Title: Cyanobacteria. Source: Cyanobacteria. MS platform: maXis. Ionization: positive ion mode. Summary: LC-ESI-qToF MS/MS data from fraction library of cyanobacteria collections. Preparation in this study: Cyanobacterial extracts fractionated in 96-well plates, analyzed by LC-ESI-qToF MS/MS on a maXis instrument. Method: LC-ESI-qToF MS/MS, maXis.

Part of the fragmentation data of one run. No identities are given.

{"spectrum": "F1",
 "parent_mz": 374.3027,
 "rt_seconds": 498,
 "peak_list": {"81.0581": 639, "86.0629": 577, "91.0504": 628, "105.0698": 515, "113.0560": 505, "117.0633": 515, "128.0631": 556, "129.0665": 999, "135.0735": 515, "137.0912": 505, "145.1002": 958, "149.0967": 546, "153.1280": 505, "158.0261": 515, "173.1194": 515, "181.1222": 505, "183.1126": 515, "187.1423": 732, "189.1268": 556, "195.1442": 608, "199.1436": 505, "200.1163": 525, "205.1112": 515, "208.1124": 587, "223.1359": 515, "290.1784": 546, "303.6910": 690, "310.1699": 567, "310.2228": 597, "312.6884": 618, "327.2276": 669, "341.8250": 525, "355.2606": 865, "358.2613": 556, "371.2585": 639, "372.2517": 721}}

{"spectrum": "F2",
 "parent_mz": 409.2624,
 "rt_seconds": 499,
 "peak_list": {"135.0781": 127, "137.0585": 118, "153.0475": 297, "167.0657": 118, "181.0792": 195, "184.8322": 138, "193.0790": 163, "201.1302": 125, "204.0967": 127, "207.0980": 671, "245.1117": 270, "246.0981": 131, "246.1570": 279, "247.1277": 562, "257.1492": 150, "270.1455": 125, "271.1573": 122, "278.1449": 154, "283.1653": 156, "284.1713": 279, "285.1461": 174, "285.1816": 131, "285.2121": 140, "286.1857": 193, "287.1641": 684, "294.1842": 168, "303.1893": 143, "309.6931": 145, "325.1759": 999, "325.2177": 156, "327.1872": 229, "343.2153": 147, "367.2242": 181, "393.2420": 369, "395.2562": 582, "396.2538": 127}}

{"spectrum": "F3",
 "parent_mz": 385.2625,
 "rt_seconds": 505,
 "peak_list": {"91.0558": 140, "131.0461": 140, "167.0663": 186, "175.1069": 135, "178.0939": 221, "179.0659": 447, "179.0986": 180, "180.0764": 226, "196.0677": 137, "205.0963": 135, "207.0993": 145, "213.1085": 148, "217.1164": 221, "218.1234": 196, "219.0981": 646, "220.1392": 999, "243.1711": 143, "247.1218": 135, "249.1409": 237, "255.1696": 140, "258.1558": 334, "259.1281": 323, "261.1445": 627, "277.1617": 132, "281.8097": 175, "287.2419": 137, "299.1597": 137, "301.1833": 159, "302.1899": 145, "313.2120": 167, "329.2404": 140, "331.2463": 145, "333.2735": 172, "368.2140": 137, "369.2441": 210, "383.2745": 159}}

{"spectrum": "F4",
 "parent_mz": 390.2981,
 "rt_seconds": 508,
 "peak_list": {"121.0219": 63, "175.1088": 53, "187.1464": 63, "219.1281": 44, "221.1119": 999, "222.1176": 55, "223.1174": 54, "260.1753": 154, "261.1426": 324, "261.1720": 85, "262.1483": 44, "285.2195": 55, "301.1739": 106, "302.1762": 55, "371.2511": 69, "390.3019": 61}}

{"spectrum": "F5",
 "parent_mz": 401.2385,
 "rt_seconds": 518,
 "peak_list": {"105.0665": 90, "118.1225": 89, "131.0755": 82, "153.0533": 67, "153.9855": 109, "156.1344": 76, "160.1189": 67, "163.1454": 72, "165.1983": 78, "171.1139": 82, "178.0964": 134, "179.0326": 73, "179.8352": 98, "185.1315": 67, "194.0049": 76, "194.0825": 68, "211.0736": 78, "219.0965": 249, "219.1331": 78, "220.0996": 86, "222.0687": 70, "229.1238": 81, "231.1378": 81, "233.0542": 76, "233.1130": 87, "259.1250": 125, "263.2405": 81, "286.3145": 78, "288.9407": 82, "331.1443": 72, "340.0960": 75, "354.8807": 84, "367.8392": 78, "398.0348": 76, "399.2103": 999, "399.2829": 143}}

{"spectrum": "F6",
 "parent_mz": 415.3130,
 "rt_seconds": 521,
 "peak_list": {"110.0307": 55, "121.0195": 75, "135.0754": 70, "164.0749": 69, "164.1105": 76, "205.0797": 114, "205.1208": 100, "206.0865": 65, "206.1257": 94, "209.1124": 126, "229.1482": 72, "245.1121": 144, "245.1491": 330, "246.1145": 60, "246.1562": 101, "247.1558": 123, "249.1432": 129, "285.1819": 131, "286.1881": 665, "287.1937": 139, "297.1823": 66, "301.1804": 59, "303.1904": 172, "315.1903": 108, "316.2045": 64, "326.1788": 120, "327.1914": 999, "328.1967": 220, "328.2334": 88, "345.1956": 78, "347.2509": 93, "395.2507": 59, "397.2718": 185, "398.2724": 105, "413.2683": 135, "413.3259": 62}}

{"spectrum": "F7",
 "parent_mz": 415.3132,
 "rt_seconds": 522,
 "peak_list": {"115.9347": 54, "135.0760": 84, "151.0700": 73, "165.0482": 64, "193.0796": 66, "204.1475": 52, "205.0821": 146, "206.1258": 92, "209.1107": 70, "220.1418": 67, "235.1297": 52, "245.1125": 94, "245.1486": 399, "246.1526": 115, "249.1474": 82, "257.1518": 75, "262.1111": 56, "263.1013": 44, "285.1442": 67, "285.1771": 177, "286.1898": 999, "287.1921": 393, "288.1964": 60, "289.1908": 44, "297.1777": 49, "303.1905": 195, "304.1942": 68, "315.1890": 65, "318.1820": 98, "327.1916": 445, "328.1956": 101, "329.2035": 72, "369.2413": 44, "397.2723": 241, "398.2708": 87, "413.2651": 133}}

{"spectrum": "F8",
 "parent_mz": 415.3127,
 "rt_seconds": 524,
 "peak_list": {"109.1486": 117, "161.1322": 111, "165.0467": 398, "183.0461": 107, "193.0749": 107, "201.1490": 111, "205.0774": 234, "206.1245": 142, "207.0893": 162, "219.1347": 499, "220.0995": 113, "220.1305": 217, "245.1151": 127, "245.1495": 324, "246.1490": 137, "251.9219": 121, "257.0498": 111, "262.0521": 111, "271.1253": 144, "275.9016": 117, "285.1489": 125, "285.1764": 205, "286.1849": 999, "287.1944": 230, "303.1890": 238, "315.1930": 113, "327.1864": 439, "328.1974": 144, "345.2352": 135, "347.2488": 211, "369.2299": 111, "385.1340": 152, "396.2494": 113, "397.2686": 357, "398.2662": 150, "413.2609": 525}}

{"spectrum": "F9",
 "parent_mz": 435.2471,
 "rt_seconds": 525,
 "peak_list": {"154.1407": 54, "161.0492": 42, "165.0930": 55, "171.1134": 43, "178.0932": 45, "187.0972": 56, "201.0224": 43, "201.1636": 40, "207.1041": 57, "213.1223": 43, "216.0467": 45, "216.1959": 42, "216.9370": 49, "217.0811": 999, "217.2332": 44, "218.0840": 251, "221.1207": 45, "235.1255": 87, "238.0910": 48, "241.1180": 312, "242.1196": 99, "259.1253": 77, "265.2133": 43, "275.1588": 48, "307.2229": 41, "313.1400": 44, "324.2220": 45, "349.1512": 41, "365.2610": 231, "387.2426": 101, "388.2540": 68, "398.0416": 41, "399.0548": 45, "416.3554": 44, "433.2915": 59}}

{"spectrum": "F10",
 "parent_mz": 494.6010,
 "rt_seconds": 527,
 "peak_list": {"91.0538": 645, "99.0431": 556, "153.1250": 531, "171.9848": 607, "173.1301": 582, "188.0849": 556, "198.1327": 506, "220.9222": 569, "226.9516": 531, "230.1073": 708, "235.1277": 531, "236.1272": 544, "242.3058": 506, "242.9135": 481, "268.2995": 518, "270.3148": 506, "283.1008": 481, "288.9241": 999, "309.3560": 544, "327.1545": 481, "334.1396": 455, "350.1427": 493, "370.2562": 544, "414.0941": 645, "436.3876": 556, "449.2120": 481, "490.3894": 468, "492.5574": 733}}

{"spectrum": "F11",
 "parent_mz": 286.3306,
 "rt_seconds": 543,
 "peak_list": {"56.0359": 77, "70.0345": 90, "95.0841": 79, "96.8644": 119, "105.0646": 92, "114.1354": 71, "159.0480": 69, "167.1846": 77, "191.0831": 115, "197.0583": 67, "207.1737": 177, "212.9812": 98, "215.0278": 94, "219.0892": 77, "220.9336": 79, "226.1092": 86, "231.9104": 69, "233.2521": 90, "234.0644": 102, "240.9229": 77, "243.1400": 85, "244.1031": 75, "244.9995": 75, "247.1758": 75, "248.1593": 96, "251.1754": 90, "251.9015": 86, "255.0895": 73, "269.2981": 67, "284.2906": 999, "284.3412": 71}}

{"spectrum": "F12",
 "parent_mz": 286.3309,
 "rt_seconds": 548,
 "peak_list": {"81.9977": 108, "103.0505": 97, "132.8981": 106, "135.0498": 88, "139.1539": 122, "155.9704": 108, "173.9690": 106, "200.9244": 90, "209.0573": 83, "211.0795": 88, "219.1392": 113, "220.9276": 169, "225.0926": 79, "239.1434": 104, "239.2327": 106, "242.8947": 88, "243.1647": 126, "247.8959": 113, "248.1686": 94, "251.9645": 124, "253.1918": 104, "260.9078": 94, "268.3026": 90, "269.3029": 124, "284.1880": 61, "284.2928": 999}}

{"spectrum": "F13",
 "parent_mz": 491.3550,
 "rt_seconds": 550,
 "peak_list": {"136.1716": 343, "139.1655": 382, "174.0871": 382, "193.1298": 382, "200.1182": 460, "226.9447": 774, "242.1599": 382, "245.1054": 450, "270.3065": 333, "288.9174": 999, "306.0945": 490, "308.9532": 480, "317.0948": 392, "337.2244": 411, "356.9047": 431, "357.1473": 353, "382.2977": 509, "387.1543": 343, "391.2813": 392, "404.2697": 372, "414.1057": 411, "423.3470": 774, "424.3525": 480, "425.9104": 431, "426.6748": 460, "430.8581": 431, "431.3953": 353, "436.8945": 353, "441.2110": 500, "445.8556": 362, "473.3712": 343, "489.3073": 323, "489.7984": 343}}

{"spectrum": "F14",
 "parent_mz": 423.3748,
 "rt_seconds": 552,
 "peak_list": {"133.0953": 270, "134.0960": 239, "145.0926": 352, "161.1304": 276, "162.0589": 308, "163.1376": 314, "170.1102": 276, "177.1175": 245, "195.0263": 251, "210.1173": 276, "214.9865": 270, "216.9287": 245, "220.9323": 358, "221.1144": 528, "222.1440": 264, "235.1272": 251, "251.1717": 257, "252.2517": 301, "259.1294": 245, "288.9194": 999, "295.1959": 295, "321.0730": 301, "328.2239": 245, "339.1970": 276, "341.1931": 283, "342.0587": 245, "355.2743": 264, "356.1940": 289, "367.9725": 289, "370.2387": 459, "383.2631": 245, "400.1538": 264, "408.0561": 308, "421.1911": 389, "421.2217": 433, "421.3382": 264}}

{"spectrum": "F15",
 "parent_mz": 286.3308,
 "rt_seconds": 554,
 "peak_list": {"113.1301": 228, "118.0446": 217, "126.9631": 156, "144.0396": 167, "144.0946": 175, "145.9065": 148, "149.0682": 137, "150.1443": 175, "166.8884": 160, "192.0828": 144, "207.1762": 182, "211.0040": 156, "219.2273": 148, "220.9339": 513, "223.0930": 178, "223.8636": 133, "227.7639": 186, "260.9010": 186, "268.2892": 160, "271.1363": 152, "273.1096": 156, "284.2266": 167, "284.2918": 999, "284.3269": 543}}

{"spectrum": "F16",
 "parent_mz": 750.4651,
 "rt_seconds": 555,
 "peak_list": {"226.9496": 60, "387.2492": 64, "388.2516": 53, "391.2775": 55, "709.3782": 999, "710.3811": 564, "711.3771": 578, "712.3856": 241, "713.3919": 108}}

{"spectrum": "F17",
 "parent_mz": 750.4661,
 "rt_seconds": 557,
 "peak_list": {"178.0961": 46, "238.9551": 40, "301.9882": 48, "331.1908": 42, "355.1876": 47, "631.4365": 51, "694.3481": 47, "697.2786": 46, "709.3766": 999, "709.8399": 41, "710.3826": 476, "711.3776": 689, "712.3810": 158, "713.3873": 63}}

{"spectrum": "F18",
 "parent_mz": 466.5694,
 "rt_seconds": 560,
 "peak_list": {"138.0193": 935, "139.0712": 893, "147.1157": 850, "158.0674": 957, "158.9595": 999, "176.0697": 957, "216.0410": 957, "242.2776": 935, "260.1039": 978, "303.0647": 829, "310.0799": 850, "337.8707": 957, "352.2226": 914, "362.9379": 914, "366.8959": 744, "372.2144": 914, "385.6860": 893, "424.9897": 935, "425.3015": 893, "432.3041": 765, "445.3334": 850, "463.2795": 829, "464.2917": 957, "464.5176": 787}}

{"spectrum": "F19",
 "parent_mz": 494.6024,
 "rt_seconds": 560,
 "peak_list": {"51.9270": 793, "115.0469": 635, "225.0769": 603, "226.9443": 745, "235.1671": 713, "243.1670": 603, "244.1301": 698, "270.3080": 999, "271.3128": 745, "287.0552": 555, "288.9153": 381, "327.2325": 729, "341.1421": 698, "356.8962": 713, "358.9145": 745, "379.2322": 761, "381.2350": 873, "424.3457": 555, "435.3346": 571, "435.3637": 555, "492.5650": 460}}

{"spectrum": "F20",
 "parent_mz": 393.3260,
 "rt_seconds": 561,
 "peak_list": {"110.0343": 69, "116.9719": 72, "123.0385": 72, "137.0552": 92, "149.0172": 71, "149.0871": 174, "149.9781": 89, "151.0330": 72, "177.1213": 128, "179.0698": 79, "199.0209": 80, "219.1000": 109, "221.1420": 135, "222.1594": 80, "223.1459": 68, "250.1869": 165, "252.1973": 72, "259.0166": 79, "262.1815": 72, "265.0836": 92, "279.1895": 257, "289.1767": 71, "290.1833": 168, "291.1896": 999, "292.1955": 112, "292.9731": 89, "305.2113": 106, "307.2856": 79, "325.2801": 80, "333.2727": 75, "339.6729": 71, "346.8527": 71, "375.2821": 111, "376.2794": 202, "380.7301": 82, "391.3705": 126}}

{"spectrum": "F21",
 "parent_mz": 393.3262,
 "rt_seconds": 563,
 "peak_list": {"110.0391": 145, "123.0400": 227, "153.8572": 183, "156.8316": 158, "158.9601": 186, "165.0859": 162, "175.1091": 207, "177.1235": 785, "193.0706": 183, "195.1378": 162, "196.0982": 155, "207.1306": 176, "222.1534": 486, "223.1632": 300, "232.7718": 165, "237.1516": 179, "239.1566": 186, "249.1730": 148, "250.1259": 207, "250.1940": 276, "251.1568": 537, "252.1685": 179, "262.1914": 183, "263.1601": 251, "277.1794": 183, "291.1892": 999, "292.1942": 238, "303.1835": 145, "313.2433": 155, "331.1699": 145, "348.7992": 155, "350.9905": 200, "369.1079": 183, "375.2831": 351, "376.2912": 410, "391.2744": 265}}

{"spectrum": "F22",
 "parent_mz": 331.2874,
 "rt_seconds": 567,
 "peak_list": {"93.0674": 313, "105.0690": 326, "107.0776": 446, "109.1097": 320, "111.0812": 353, "121.0981": 486, "133.1035": 739, "137.1308": 326, "143.0965": 333, "147.1143": 466, "149.0903": 899, "149.1365": 339, "151.1070": 546, "158.0980": 366, "161.1237": 313, "163.1074": 320, "165.1269": 832, "165.1627": 339, "168.0272": 320, "171.1142": 313, "175.1437": 519, "181.1188": 313, "187.1061": 539, "189.1256": 333, "189.1564": 426, "201.1181": 393, "201.1615": 460, "224.1828": 320, "243.2119": 326, "243.2222": 659, "257.1831": 506, "257.2209": 326, "261.1798": 386, "267.2067": 999, "268.2114": 373, "285.2202": 726}}

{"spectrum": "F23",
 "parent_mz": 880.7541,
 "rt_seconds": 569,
 "peak_list": {"177.0118": 521, "226.9478": 551, "227.0378": 695, "235.1678": 753, "244.9183": 666, "246.1159": 855, "288.8326": 594, "291.0356": 507, "291.1340": 637, "313.1870": 536, "316.8681": 551, "318.1697": 710, "320.8594": 652, "362.9200": 999, "374.2113": 652, "379.9120": 724, "409.1872": 594, "430.9120": 551, "450.8584": 565, "456.7563": 551, "456.8457": 637, "466.5442": 724, "469.2404": 507, "527.4310": 579, "554.3704": 652, "582.3889": 565, "621.3654": 521, "665.4495": 536, "677.4666": 652, "789.0558": 739, "790.2471": 536, "838.5455": 551, "862.4835": 565, "877.4596": 565, "878.6432": 507}}

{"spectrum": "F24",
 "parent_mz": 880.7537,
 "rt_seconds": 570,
 "peak_list": {"125.0906": 693, "137.0904": 596, "149.1314": 709, "155.0022": 725, "161.0520": 806, "179.0671": 999, "196.1230": 741, "209.1806": 645, "226.9465": 741, "243.1456": 870, "252.8716": 660, "257.1530": 660, "287.1669": 564, "299.8409": 645, "301.0795": 580, "315.2646": 564, "320.0715": 580, "374.2054": 580, "409.1906": 580, "425.2366": 677, "443.2951": 596, "457.2152": 709, "494.5535": 709, "518.2823": 757, "633.4643": 596, "697.3948": 564, "718.6109": 532, "737.5578": 628, "741.7964": 564, "802.1749": 709, "839.2476": 645, "878.2249": 806, "878.6783": 660}}

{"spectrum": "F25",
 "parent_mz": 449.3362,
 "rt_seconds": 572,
 "peak_list": {"68.0975": 106, "159.0051": 121, "177.0381": 167, "178.1282": 124, "190.9535": 100, "215.9274": 157, "226.9519": 167, "232.1313": 118, "232.9235": 108, "237.2171": 108, "243.9377": 103, "246.8532": 113, "265.2627": 111, "289.1369": 103, "292.2080": 103, "299.1970": 98, "305.1236": 103, "324.2265": 116, "335.1185": 121, "337.1696": 258, "348.3195": 100, "353.2463": 113, "377.2357": 98, "381.2958": 121, "385.1750": 106, "387.2834": 100, "392.2271": 958, "393.2377": 999, "394.2408": 188, "399.4894": 116, "401.1581": 106, "424.8922": 95, "430.8083": 124, "443.1823": 98, "447.2506": 98, "447.2860": 95}}

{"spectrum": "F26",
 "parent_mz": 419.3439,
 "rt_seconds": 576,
 "peak_list": {"95.1300": 440, "133.0854": 307, "136.9873": 287, "149.1079": 335, "150.0948": 314, "165.0771": 328, "174.1068": 307, "179.0583": 293, "195.1338": 363, "207.0978": 391, "219.1231": 482, "226.9422": 482, "241.1190": 287, "248.1723": 496, "258.8430": 293, "270.3065": 356, "275.2009": 300, "276.2010": 782, "276.2520": 370, "277.2094": 342, "282.8846": 342, "289.1726": 384, "305.1707": 287, "305.2070": 845, "308.8885": 287, "316.1984": 314, "317.2048": 999, "318.2033": 762, "320.3835": 349, "345.2265": 482, "348.2694": 321, "353.2397": 307, "375.3110": 342, "384.2828": 342, "401.3041": 580, "402.2942": 335}}

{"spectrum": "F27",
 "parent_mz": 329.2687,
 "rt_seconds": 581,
 "peak_list": {"95.0801": 471, "105.0686": 561, "129.0937": 617, "131.0848": 539, "133.0938": 505, "135.1145": 471, "145.0928": 438, "147.1109": 483, "148.1245": 438, "169.1027": 572, "173.1011": 471, "175.1082": 572, "177.1600": 471, "187.1687": 471, "189.1536": 494, "206.1463": 449, "217.1635": 572, "221.1543": 561, "222.1518": 527, "229.1902": 505, "242.9256": 606, "243.0404": 460, "246.8783": 471, "248.1685": 494, "251.1940": 685, "257.1884": 494, "267.2114": 830, "268.2112": 505, "285.2158": 449, "286.3122": 449, "289.1642": 539, "291.0219": 471, "292.0789": 572, "310.3157": 483, "327.1313": 483, "327.2170": 999}}

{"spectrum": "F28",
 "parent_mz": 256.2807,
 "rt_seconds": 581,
 "peak_list": {"95.0821": 829, "98.0925": 697, "112.0777": 867, "141.9500": 754, "142.0188": 980, "145.8778": 697, "149.1340": 999, "178.1018": 678, "197.0665": 717, "197.9084": 717, "212.1130": 829, "226.1868": 905, "243.0683": 980}}

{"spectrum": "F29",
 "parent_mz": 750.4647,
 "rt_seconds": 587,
 "peak_list": {"709.3798": 999, "710.3851": 535, "711.3809": 494, "712.3824": 195, "713.3855": 73}}

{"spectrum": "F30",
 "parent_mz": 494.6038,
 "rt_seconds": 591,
 "peak_list": {"106.0830": 478, "203.1027": 510, "203.7613": 489, "226.9543": 662, "240.1355": 575, "240.2681": 662, "242.2773": 999, "243.2836": 315, "270.3179": 445, "288.9201": 380, "292.9095": 434, "329.8093": 456, "333.3103": 456, "337.2391": 445, "348.0301": 586, "362.9210": 369, "367.0648": 424, "369.2990": 391, "382.8234": 434, "391.1436": 391, "399.4539": 380, "405.2149": 434, "429.0959": 380, "430.8913": 869, "450.3049": 489, "453.7662": 304, "473.8132": 641, "475.3351": 413, "491.3680": 434, "491.8181": 413, "492.5492": 271}}

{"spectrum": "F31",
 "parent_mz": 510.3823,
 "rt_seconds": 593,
 "peak_list": {"113.9332": 62, "133.0746": 71, "143.0976": 67, "166.0871": 103, "221.1499": 100, "226.9475": 97, "235.1285": 71, "239.1030": 76, "254.1393": 84, "289.1401": 82, "290.1462": 62, "298.0686": 67, "306.8979": 119, "308.8514": 71, "332.8195": 76, "339.2336": 86, "342.2096": 71, "371.1598": 73, "374.8749": 87, "375.9145": 70, "411.2062": 68, "425.1176": 62, "440.9556": 87, "441.8839": 81, "442.8693": 102, "453.7821": 116, "468.3493": 79, "493.3768": 71, "499.3411": 71, "499.8383": 71, "506.7113": 81, "507.3701": 78, "508.2762": 82, "508.3629": 89, "508.4138": 65, "508.5791": 999}}

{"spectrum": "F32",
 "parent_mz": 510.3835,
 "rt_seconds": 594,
 "peak_list": {"120.0881": 96, "157.1404": 100, "158.9630": 172, "164.1482": 98, "165.0854": 111, "188.1033": 85, "191.1787": 92, "226.9487": 146, "242.1035": 83, "254.1420": 92, "279.2216": 87, "281.1507": 81, "303.2831": 74, "308.8837": 78, "320.8656": 94, "330.1518": 90, "371.1538": 102, "373.2058": 92, "374.8893": 153, "376.8793": 85, "378.8927": 78, "380.2912": 79, "390.1747": 85, "410.4512": 90, "421.2190": 89, "439.2471": 79, "444.0197": 76, "460.3095": 83, "468.7261": 102, "471.1726": 83, "474.9042": 85, "488.2433": 76, "499.7496": 94, "500.3683": 94, "508.3571": 137, "508.5771": 999}}

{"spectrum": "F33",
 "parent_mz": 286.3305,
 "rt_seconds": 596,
 "peak_list": {"101.0594": 567, "111.1164": 553, "123.1147": 567, "125.0994": 567, "135.1141": 486, "139.1111": 472, "142.1702": 661, "163.1449": 689, "171.0952": 715, "173.1502": 553, "187.1666": 594, "193.1182": 567, "197.1776": 513, "205.0240": 702, "217.8812": 594, "220.9296": 999, "223.8929": 486, "226.9465": 540, "230.2298": 526, "231.0826": 648, "233.1112": 486, "240.1131": 540, "242.8410": 526, "243.8906": 621, "244.8925": 540, "255.0407": 742, "257.2323": 553, "261.8916": 985, "265.2554": 486, "268.2941": 621, "284.2866": 689}}

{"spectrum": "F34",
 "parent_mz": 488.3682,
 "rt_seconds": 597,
 "peak_list": {"114.0588": 290, "138.8417": 282, "163.1480": 379, "178.9875": 372, "200.9526": 331, "226.9529": 441, "229.1179": 290, "236.9844": 296, "269.0725": 331, "288.9212": 290, "294.1440": 310, "302.1827": 290, "310.9156": 310, "349.0594": 303, "350.3100": 407, "351.7122": 365, "352.3844": 324, "357.1267": 386, "367.3624": 310, "421.1825": 317, "423.1762": 324, "424.8907": 400, "442.2939": 351, "443.7359": 324, "446.9870": 358, "452.7877": 338, "462.7825": 310, "473.5100": 379, "485.3352": 999, "486.4856": 331, "486.5619": 303}}

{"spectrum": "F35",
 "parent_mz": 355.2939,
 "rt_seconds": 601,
 "peak_list": {"220.9477": 935, "229.1949": 808, "285.1017": 765, "288.9324": 999, "295.2834": 999, "312.3157": 957, "315.0870": 701, "331.3019": 957, "353.0514": 851, "353.2234": 851, "353.2602": 701}}

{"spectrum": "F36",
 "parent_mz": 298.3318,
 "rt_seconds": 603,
 "peak_list": {"184.8824": 472, "187.0824": 636, "198.0185": 763, "221.1571": 726, "242.1487": 672, "252.8636": 799, "258.2813": 817, "259.2782": 999, "281.0493": 636, "296.2963": 781}}

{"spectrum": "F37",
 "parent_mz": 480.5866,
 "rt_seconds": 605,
 "peak_list": {"111.0771": 905, "135.0523": 811, "139.0836": 792, "158.9653": 679, "170.8305": 792, "195.1269": 867, "219.9032": 792, "226.9451": 924, "258.2785": 697, "263.1248": 716, "264.2787": 716, "283.1747": 716, "319.2360": 792, "329.2389": 848, "343.1206": 754, "343.2091": 697, "358.3695": 792, "381.2872": 679, "395.0471": 999, "399.2808": 679, "413.2626": 754, "421.9728": 773, "427.8111": 811, "432.9478": 943, "440.3092": 886, "442.2702": 660, "444.3083": 962, "444.9910": 792, "445.8269": 754, "458.2982": 679, "462.0940": 905, "463.4856": 735, "477.3302": 811, "477.3775": 697, "478.3116": 924, "478.5354": 679}}

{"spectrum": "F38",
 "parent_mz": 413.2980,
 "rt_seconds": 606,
 "peak_list": {"100.0677": 153, "144.9321": 196, "159.0804": 149, "163.1072": 129, "166.9811": 126, "173.1246": 116, "198.0316": 129, "213.0561": 133, "221.1087": 139, "224.0127": 149, "252.8782": 133, "278.8932": 159, "285.1705": 173, "301.1418": 133, "302.8715": 149, "305.1342": 129, "317.2826": 133, "338.2998": 116, "342.2357": 149, "347.2543": 163, "371.1616": 226, "372.1599": 216, "373.1530": 139, "380.7192": 163, "385.1595": 129, "389.1738": 133, "410.3716": 146, "410.4725": 807, "411.2195": 119, "411.3044": 289, "411.3403": 182, "411.4734": 999}}

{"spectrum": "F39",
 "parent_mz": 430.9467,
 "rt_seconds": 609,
 "peak_list": {"60.0707": 51, "158.9615": 131, "184.8881": 43, "226.9493": 999, "227.0435": 47, "233.1512": 43, "294.9532": 40, "320.8601": 47, "355.2667": 46, "362.9218": 140, "427.2901": 51}}

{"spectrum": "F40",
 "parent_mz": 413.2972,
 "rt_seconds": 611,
 "peak_list": {"159.0355": 162, "186.0867": 111, "186.2225": 137, "193.0416": 145, "245.8664": 182, "267.0328": 117, "300.7143": 137, "300.8800": 122, "301.1357": 999, "302.1458": 259, "311.1827": 105, "327.0538": 105, "346.1208": 102, "347.2586": 105, "364.8150": 125, "375.1440": 100, "377.8049": 120, "385.0585": 117, "409.4655": 114, "410.4672": 495, "411.2638": 142, "411.2933": 259, "411.4733": 353}}
